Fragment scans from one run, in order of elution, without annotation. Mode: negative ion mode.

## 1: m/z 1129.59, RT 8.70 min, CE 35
mz,intensity
441.29,2
680.63,4
815.46,8
828.58,4
885.77,6
893.47,4
912.84,5
1012.95,24
1013.84,6
1014.56,12
1061.25,5
1075.41,12
1093.55,12
1094.82,21
1110.80,100
1111.58,100
1112.25,4
1112.96,12

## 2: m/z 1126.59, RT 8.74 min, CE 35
mz,intensity
428.30,2
440.30,4
569.32,3
679.43,2
909.42,2
927.69,9
994.69,5
1011.70,21
1090.60,5
1091.70,17
1108.57,100
1109.63,47

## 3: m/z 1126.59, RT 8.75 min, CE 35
mz,intensity
410.27,2
428.26,3
440.37,3
569.57,2
909.88,5
927.59,5
928.61,5
994.64,6
995.51,2
1011.55,15
1012.72,12
1091.63,12
1092.73,7
1108.60,78
1109.57,100
1110.58,33

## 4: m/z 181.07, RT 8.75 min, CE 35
mz,intensity
58.88,14
70.94,15
72.98,14
84.93,5
86.92,7
88.96,50
96.99,5
100.96,83
113.00,19
114.97,16
118.87,62
126.96,4
130.96,33
136.97,8
143.03,18
148.85,10
160.95,10
162.98,100

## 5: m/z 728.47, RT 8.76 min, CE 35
mz,intensity
385.32,14
415.18,11
586.27,8
630.28,31
641.36,5
653.86,39
682.32,22
692.58,8
698.49,46
712.99,100
713.71,9

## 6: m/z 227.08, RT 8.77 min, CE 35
mz,intensity
181.11,100
183.15,8
207.02,8
208.97,27
211.05,6

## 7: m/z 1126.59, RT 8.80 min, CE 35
mz,intensity
428.32,2
440.35,3
679.40,3
808.48,2
909.58,5
927.53,6
994.69,3
1011.53,23
1090.54,3
1091.59,10
1108.54,100
1109.60,39

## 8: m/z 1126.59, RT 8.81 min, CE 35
mz,intensity
410.31,3
428.33,2
569.52,3
679.47,3
808.25,2
909.48,4
927.52,9
928.45,2
994.73,5
1011.67,11
1012.62,12
1091.52,5
1092.53,9
1108.56,56
1109.59,100
1110.59,34

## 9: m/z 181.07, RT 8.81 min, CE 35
mz,intensity
58.93,14
70.98,17
72.97,13
85.03,6
86.94,6
88.98,68
96.95,3
100.96,92
102.92,4
112.98,30
114.92,16
118.89,64
130.91,27
136.95,7
143.00,24
148.96,22
160.96,17
163.00,100

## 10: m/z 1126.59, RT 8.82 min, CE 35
mz,intensity
428.21,3
429.21,2
441.32,3
910.63,3
928.54,6
995.58,5
996.66,3
1012.51,10
1013.65,12
1091.59,4
1092.61,15
1093.43,5
1109.54,100
1110.58,71
1111.51,21

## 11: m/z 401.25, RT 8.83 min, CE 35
mz,intensity
125.04,6
145.03,100
167.02,6
181.05,75
198.02,8
201.19,14
202.21,14
215.97,31
237.07,8
255.31,45
300.37,13
304.21,9
311.00,10
321.78,6
357.41,48
383.23,13
384.24,16
393.37,10

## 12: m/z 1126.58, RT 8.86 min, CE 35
mz,intensity
410.14,3
428.12,3
569.43,2
679.59,4
909.70,3
927.67,8
994.55,3
1011.56,20
1064.59,4
1090.54,6
1091.50,11
1108.56,100
1109.59,41

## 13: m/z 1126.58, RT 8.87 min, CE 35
mz,intensity
410.27,3
428.31,4
440.31,3
679.50,3
808.55,3
909.55,3
910.56,2
927.51,6
928.72,2
994.60,4
1011.57,15
1012.53,16
1090.55,3
1091.52,10
1092.58,8
1108.52,76
1109.58,100
1110.65,22

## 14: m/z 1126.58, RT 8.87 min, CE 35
mz,intensity
410.27,8
411.41,10
570.75,5
571.66,6
812.72,9
910.43,12
995.55,19
1012.59,22
1013.39,9
1014.25,14
1066.47,8
1091.92,5
1092.81,10
1093.55,10
1108.60,10
1109.71,100
1110.73,97
1111.67,21

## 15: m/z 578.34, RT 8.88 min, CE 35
mz,intensity
184.19,9
203.05,36
204.22,11
221.30,7
229.15,8
247.17,66
264.15,100
312.44,17
410.46,30
415.50,8
432.42,10
490.14,9
516.42,5
531.74,8
533.12,15
559.77,12
560.53,32
569.18,7

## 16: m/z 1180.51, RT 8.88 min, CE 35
mz,intensity
482.25,10
592.15,3
756.30,3
849.27,4
866.37,6
946.46,3
962.33,4
963.47,20
981.43,100
1047.66,7
1063.48,4
1065.43,9
1094.65,3
1108.41,4
1126.64,3
1144.40,9
1162.47,64
1163.28,4

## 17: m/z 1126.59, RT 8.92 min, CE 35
mz,intensity
410.33,2
440.49,3
679.96,2
685.10,2
910.55,7
927.77,2
928.61,4
977.63,3
995.46,5
1012.05,5
1012.78,15
1013.76,10
1091.36,6
1092.55,17
1093.63,4
1109.56,88
1110.61,100
1111.64,23

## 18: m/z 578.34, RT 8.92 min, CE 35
mz,intensity
184.18,21
203.12,19
241.14,13
247.13,56
264.12,100
295.27,9
312.22,12
366.32,7
404.52,6
410.39,36
432.26,10
482.08,7
507.40,10
516.66,12
531.85,19
534.18,12
560.56,37
561.44,11

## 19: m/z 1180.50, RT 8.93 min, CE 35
mz,intensity
464.15,6
482.02,6
622.49,5
628.41,4
756.44,7
866.30,9
867.70,4
963.47,29
964.26,6
980.49,6
981.53,100
1065.69,12
1109.49,3
1118.63,7
1144.54,15
1145.48,3
1161.52,11
1162.55,87

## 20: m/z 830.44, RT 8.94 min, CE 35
mz,intensity
256.30,3
299.15,4
410.04,7
428.34,9
574.43,9
698.50,6
702.38,5
712.55,4
715.47,9
740.45,3
751.26,3
755.13,9
795.63,9
797.75,9
811.64,9
812.50,100
813.45,64
814.77,3

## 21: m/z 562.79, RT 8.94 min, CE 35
mz,intensity
256.26,4
299.45,4
405.90,5
428.25,13
440.40,11
441.43,4
454.44,12
463.48,5
496.74,4
505.49,92
515.99,4
527.31,5
532.44,12
536.26,4
544.38,9
545.34,26
554.10,100
554.93,11

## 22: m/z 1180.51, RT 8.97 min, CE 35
mz,intensity
482.03,4
575.07,8
711.11,5
738.43,4
756.34,16
849.22,6
866.47,5
963.43,45
981.36,100
982.32,12
1009.68,12
1065.41,6
1076.29,5
1127.46,5
1144.61,4
1161.94,12
1162.62,81
1163.57,13

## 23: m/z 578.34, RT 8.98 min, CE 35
mz,intensity
183.91,12
203.30,24
247.14,47
264.24,100
265.18,5
282.30,13
312.31,25
363.96,6
379.26,5
410.36,27
414.40,8
507.52,12
509.99,8
532.22,18
534.43,6
560.43,33
563.51,14
569.28,20

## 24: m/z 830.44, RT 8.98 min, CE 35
mz,intensity
299.21,4
392.12,10
410.24,10
457.73,4
481.53,5
556.19,4
587.55,3
698.20,6
715.69,18
740.45,3
755.32,6
768.86,4
786.65,4
794.64,3
795.64,12
811.84,11
812.53,100
813.58,82

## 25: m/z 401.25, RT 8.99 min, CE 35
mz,intensity
144.39,18
145.06,100
167.16,13
181.12,55
201.99,4
216.37,14
237.27,8
238.19,5
255.18,39
300.45,6
312.07,7
327.05,16
339.38,4
344.19,8
355.15,26
357.31,27
375.67,5
383.50,6

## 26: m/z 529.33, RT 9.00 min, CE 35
mz,intensity
424.36,100
454.65,2
480.82,4
483.25,13
484.74,5
485.79,3
512.08,6

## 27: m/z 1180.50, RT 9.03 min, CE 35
mz,intensity
482.16,6
756.45,9
866.50,12
867.58,7
963.38,39
964.32,14
965.40,6
980.47,6
981.51,100
982.45,51
1065.58,13
1066.57,5
1118.70,5
1144.68,4
1145.53,13
1162.48,67
1163.54,70
1164.64,4

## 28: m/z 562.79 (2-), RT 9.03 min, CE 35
mz,intensity
241.23,5
299.26,20
428.18,9
440.39,6
454.37,8
463.78,7
505.33,86
505.95,19
518.12,5
532.50,8
541.02,22
544.92,13
545.80,4
554.08,100
554.92,8
679.24,6
994.15,5
1011.58,8

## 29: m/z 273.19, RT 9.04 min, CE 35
mz,intensity
145.13,33
227.09,3
229.25,100
255.16,6

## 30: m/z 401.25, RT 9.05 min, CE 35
mz,intensity
124.81,13
145.00,100
181.14,66
211.29,11
216.16,29
255.21,45
261.04,11
273.31,9
300.25,11
321.46,8
327.22,12
338.35,32
344.40,28
354.58,10
355.24,86
357.19,69
365.25,17
383.22,42

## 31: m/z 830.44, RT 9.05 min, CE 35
mz,intensity
277.24,3
299.09,4
313.19,3
387.47,2
410.18,11
424.47,4
428.30,4
556.34,5
654.25,5
698.54,9
715.49,17
786.16,10
794.59,14
795.52,10
811.61,10
812.46,100
813.55,36

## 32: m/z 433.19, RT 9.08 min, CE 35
mz,intensity
136.02,11
153.18,5
154.04,28
163.12,4
179.09,3
190.08,6
206.06,7
207.13,15
208.16,37
224.12,100
225.15,7
296.27,13
371.33,10
389.34,3
398.30,3
415.25,100
416.26,79
417.25,4

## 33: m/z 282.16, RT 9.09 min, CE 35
mz,intensity
145.01,100
154.08,8
184.19,2
220.21,38
236.06,3
238.22,26
264.17,57

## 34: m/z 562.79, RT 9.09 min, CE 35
mz,intensity
198.13,7
299.17,16
350.82,7
405.86,17
428.26,15
440.40,14
454.78,10
463.37,33
463.98,8
487.48,12
505.34,100
505.95,28
510.51,9
532.37,13
544.24,9
545.43,31
553.86,98
554.49,60

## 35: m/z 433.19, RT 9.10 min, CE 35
mz,intensity
135.96,8
153.07,3
154.09,22
155.08,4
163.04,3
190.07,4
206.38,8
207.31,11
208.05,32
209.29,6
224.20,100
225.20,28
296.35,9
327.28,3
371.28,5
415.27,70
416.25,86
417.26,29

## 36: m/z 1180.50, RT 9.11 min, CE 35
mz,intensity
464.07,3
494.27,4
756.35,10
849.46,5
866.58,7
963.53,22
964.39,12
981.46,91
982.49,33
983.37,5
1065.59,13
1066.46,7
1078.34,4
1122.50,3
1144.38,5
1145.53,17
1162.54,100
1163.60,40

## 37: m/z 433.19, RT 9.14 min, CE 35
mz,intensity
136.06,8
152.86,3
154.08,23
163.18,3
164.05,2
179.11,2
190.11,5
206.10,3
207.08,9
208.12,28
224.08,100
225.18,10
296.15,8
371.34,6
415.23,86
416.21,69

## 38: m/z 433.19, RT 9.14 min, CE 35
mz,intensity
136.09,6
154.11,24
163.35,4
179.10,4
190.07,5
207.12,12
208.07,30
209.12,9
224.20,100
225.17,33
226.14,3
296.25,8
371.37,8
372.17,4
398.37,5
415.23,73
416.23,91
417.26,48

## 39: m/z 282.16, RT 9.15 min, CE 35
mz,intensity
145.04,100
154.09,3
220.23,30
238.13,20
264.18,27

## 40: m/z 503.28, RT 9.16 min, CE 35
mz,intensity
313.20,8
330.42,2
402.50,3
441.30,50
456.65,6
457.26,3
459.30,100
459.94,3
468.06,4
485.30,30

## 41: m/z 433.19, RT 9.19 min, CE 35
mz,intensity
136.01,8
153.99,22
163.12,5
164.11,2
179.06,3
190.00,4
206.10,3
207.11,9
208.15,28
224.12,100
225.14,7
296.23,11
335.26,4
371.36,7
389.41,2
415.26,79
416.31,71

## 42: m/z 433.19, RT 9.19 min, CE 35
mz,intensity
136.00,8
152.94,3
154.03,23
190.04,5
206.09,6
207.13,10
208.13,30
209.15,5
224.10,99
225.16,29
296.13,9
362.42,3
371.35,8
372.30,4
398.21,3
415.26,70
416.21,100
417.32,34

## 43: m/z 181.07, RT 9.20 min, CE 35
mz,intensity
58.82,5
70.93,11
72.97,18
84.94,9
86.98,5
88.95,55
90.92,2
96.87,4
100.84,100
112.97,22
114.97,10
118.82,60
130.92,38
143.01,18
148.87,15
161.02,10
162.99,84

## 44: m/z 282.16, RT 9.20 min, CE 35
mz,intensity
107.99,3
145.07,100
154.13,7
220.23,36
236.00,2
238.12,25
264.13,38

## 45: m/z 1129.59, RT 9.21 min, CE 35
mz,intensity
440.05,2
441.27,2
570.48,3
699.70,2
928.97,5
933.86,2
1013.56,20
1014.50,2
1092.65,5
1093.66,6
1094.54,2
1095.40,3
1110.54,100
1111.62,63
1112.50,10

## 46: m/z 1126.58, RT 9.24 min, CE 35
mz,intensity
410.23,4
428.19,4
440.38,2
569.42,4
679.57,2
808.10,2
909.65,4
927.51,6
994.39,8
1011.60,26
1090.50,4
1091.64,12
1108.59,100
1109.56,49

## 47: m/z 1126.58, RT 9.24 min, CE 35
mz,intensity
410.20,3
428.16,3
440.34,3
569.43,3
679.48,3
909.55,3
910.36,3
927.57,7
928.46,3
994.56,6
1011.59,21
1012.70,7
1090.54,6
1091.51,13
1092.68,7
1108.59,93
1109.59,100
1110.66,23

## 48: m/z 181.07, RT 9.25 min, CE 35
mz,intensity
58.93,15
70.90,14
72.98,13
84.95,6
86.98,4
88.96,55
96.93,2
100.92,91
102.83,3
112.91,30
114.96,15
118.95,60
130.93,29
143.03,17
145.02,2
148.95,17
160.96,12
163.00,100

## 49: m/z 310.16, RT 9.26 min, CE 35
mz,intensity
131.10,12
154.06,3
173.07,28
224.33,3
248.22,4
249.49,8
250.24,64
266.30,4
268.24,100
275.14,12
292.20,10
293.22,35

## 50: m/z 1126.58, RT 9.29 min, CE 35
mz,intensity
410.27,4
428.28,4
440.42,2
569.43,4
909.66,5
927.61,8
994.51,6
1011.67,20
1064.48,2
1090.55,5
1091.55,11
1108.57,100
1109.57,46

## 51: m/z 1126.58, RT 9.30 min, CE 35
mz,intensity
410.22,4
428.22,3
440.44,3
569.50,3
909.77,4
910.70,3
927.51,6
928.69,3
993.79,4
994.57,4
1011.63,16
1012.70,13
1090.54,4
1091.51,8
1092.64,9
1108.63,76
1109.58,100
1110.59,26

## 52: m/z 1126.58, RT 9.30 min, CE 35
mz,intensity
429.23,6
441.35,21
555.56,9
686.76,10
694.77,5
810.33,11
884.72,8
911.48,6
927.34,7
929.72,23
1011.36,7
1013.37,4
1091.63,6
1092.62,16
1109.13,62
1109.73,85
1110.54,100
1111.45,41

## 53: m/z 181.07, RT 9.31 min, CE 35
mz,intensity
58.86,11
71.00,14
72.90,12
84.91,9
86.92,5
88.95,70
97.01,5
100.96,91
112.93,24
114.98,19
118.93,57
126.97,4
130.95,35
136.85,4
143.02,19
148.97,18
161.01,16
163.04,100

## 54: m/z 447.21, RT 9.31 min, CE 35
mz,intensity
154.09,42
162.97,16
163.74,16
164.93,13
178.19,10
207.14,13
222.11,100
224.18,21
238.11,66
239.30,11
283.28,10
357.38,8
401.21,25
402.53,35
428.42,19
429.32,31
430.27,92
431.15,15

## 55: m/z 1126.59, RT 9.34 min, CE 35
mz,intensity
410.12,6
428.38,2
440.35,2
569.64,4
927.53,9
954.41,2
993.75,2
994.61,8
1011.63,25
1073.50,4
1090.55,6
1091.60,12
1108.52,100
1109.58,58

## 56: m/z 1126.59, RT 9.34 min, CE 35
mz,intensity
410.16,4
428.22,5
440.33,4
569.57,3
909.68,4
910.59,3
927.51,10
928.58,3
994.60,5
1011.61,18
1012.62,8
1064.58,3
1090.57,3
1091.51,14
1092.72,8
1108.57,85
1109.58,100
1110.58,22

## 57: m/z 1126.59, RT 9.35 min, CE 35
mz,intensity
410.41,5
411.11,3
428.32,3
910.65,4
928.33,6
929.26,3
981.59,3
995.15,4
1012.56,24
1013.56,16
1053.69,3
1066.88,3
1091.39,6
1092.51,16
1093.67,9
1109.57,100
1110.53,90
1111.51,30

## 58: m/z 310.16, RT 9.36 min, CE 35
mz,intensity
130.98,17
154.06,6
156.04,3
173.10,25
224.34,4
231.47,2
248.23,3
250.16,80
265.68,2
268.22,100
274.48,2
292.22,11
293.22,36

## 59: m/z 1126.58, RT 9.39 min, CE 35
mz,intensity
410.41,3
429.30,4
570.60,4
698.77,3
827.27,3
910.56,5
928.63,4
929.62,4
995.33,7
996.46,4
1012.61,14
1013.64,13
1091.57,11
1092.62,5
1093.54,5
1109.55,64
1110.61,100
1111.70,20

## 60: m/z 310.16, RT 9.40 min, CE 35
mz,intensity
131.17,5
154.05,5
156.16,2
173.04,23
206.15,3
231.05,3
240.79,3
248.07,5
249.26,3
250.22,63
266.23,3
268.13,100
274.20,3
275.19,4
292.15,9
293.19,39

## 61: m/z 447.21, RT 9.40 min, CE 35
mz,intensity
154.12,15
162.89,6
164.21,7
168.04,11
189.05,7
207.16,17
222.02,54
223.09,6
224.15,31
237.99,13
239.31,7
357.00,4
375.73,5
402.27,15
418.85,6
429.05,35
430.30,100
431.49,6

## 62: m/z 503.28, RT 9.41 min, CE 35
mz,intensity
295.09,5
313.22,5
353.37,3
441.35,35
457.16,14
459.37,100
467.38,4
468.33,12
469.49,2
473.10,4
485.43,36
486.34,3
487.74,4

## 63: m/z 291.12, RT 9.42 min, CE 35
mz,intensity
110.00,3
137.04,3
149.08,2
154.03,100
193.15,11
202.18,3
229.11,81
245.10,2
247.16,10
255.09,4
273.21,87

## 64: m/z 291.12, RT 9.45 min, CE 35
mz,intensity
135.21,2
146.99,3
149.09,4
153.02,2
154.09,100
163.99,4
192.99,13
229.23,86
247.20,14
255.92,3
260.19,2
273.17,87

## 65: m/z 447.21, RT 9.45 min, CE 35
mz,intensity
149.94,9
154.07,23
163.14,19
168.06,9
190.06,10
206.17,12
222.22,33
224.11,25
238.14,51
239.09,8
379.19,9
401.30,11
402.26,8
411.25,17
425.24,17
428.65,15
429.38,36
430.33,100

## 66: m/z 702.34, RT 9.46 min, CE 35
mz,intensity
299.21,8
353.32,6
407.33,5
410.40,11
428.14,19
447.28,4
569.77,5
585.55,9
587.48,18
604.51,9
640.79,4
658.53,5
666.04,12
683.69,39
684.59,100
685.54,49
686.59,6
692.89,5

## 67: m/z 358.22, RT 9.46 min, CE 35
mz,intensity
145.05,26
169.99,3
173.02,25
194.92,3
266.11,9
272.31,5
273.23,7
283.27,3
298.28,2
311.80,2
314.22,20
315.20,4
316.34,14
327.22,4
339.78,4
341.28,100
357.87,2

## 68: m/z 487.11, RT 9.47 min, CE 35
mz,intensity
195.20,3
217.96,2
277.99,13
370.30,3
401.48,2
414.26,12
419.33,2
426.35,4
440.16,9
441.24,9
443.25,12
449.32,3
452.22,6
458.19,100
459.09,3
468.23,17
469.16,63
470.22,26

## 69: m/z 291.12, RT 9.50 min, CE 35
mz,intensity
109.87,6
137.08,5
148.73,4
153.99,100
193.04,11
229.18,86
247.14,18
273.18,96

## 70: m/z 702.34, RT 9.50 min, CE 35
mz,intensity
238.34,8
299.03,15
410.03,17
428.32,13
476.65,5
568.28,8
570.32,10
601.57,9
612.08,13
632.65,4
634.02,9
648.39,5
655.92,9
666.40,9
667.50,22
683.21,5
684.38,100
685.40,40

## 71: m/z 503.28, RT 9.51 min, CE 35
mz,intensity
238.27,2
255.97,3
313.30,9
409.36,2
413.43,3
441.35,68
456.53,6
457.50,7
458.27,4
459.33,100
459.99,3
468.06,24
471.24,2
472.67,5
474.27,2
485.32,55
486.37,3
487.79,3

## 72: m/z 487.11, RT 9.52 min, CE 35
mz,intensity
278.17,17
279.03,5
297.29,4
398.92,2
414.30,5
416.17,4
440.26,13
441.27,7
443.33,10
444.36,4
452.35,2
458.12,100
465.56,4
469.25,63
470.18,32
471.27,4

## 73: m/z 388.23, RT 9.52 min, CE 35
mz,intensity
145.10,5
146.10,3
154.08,5
200.13,8
224.05,6
224.99,6
242.10,21
272.47,3
273.18,3
314.50,3
341.36,5
341.96,4
346.33,14
353.15,17
354.28,3
358.34,50
370.29,100
371.32,41

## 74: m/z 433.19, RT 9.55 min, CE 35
mz,intensity
135.95,7
153.02,4
154.06,21
163.01,6
163.95,4
179.14,4
190.06,6
206.10,4
207.14,9
208.07,30
224.06,100
225.15,11
296.32,9
335.16,3
371.31,7
415.25,87
416.21,80
417.17,3

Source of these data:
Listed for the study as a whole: food metagenome, blank sample
Instrument: LTQ-FT (Thermo Fisher Scientific)
Run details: organism: food metagenome; food: Pork hum
Project: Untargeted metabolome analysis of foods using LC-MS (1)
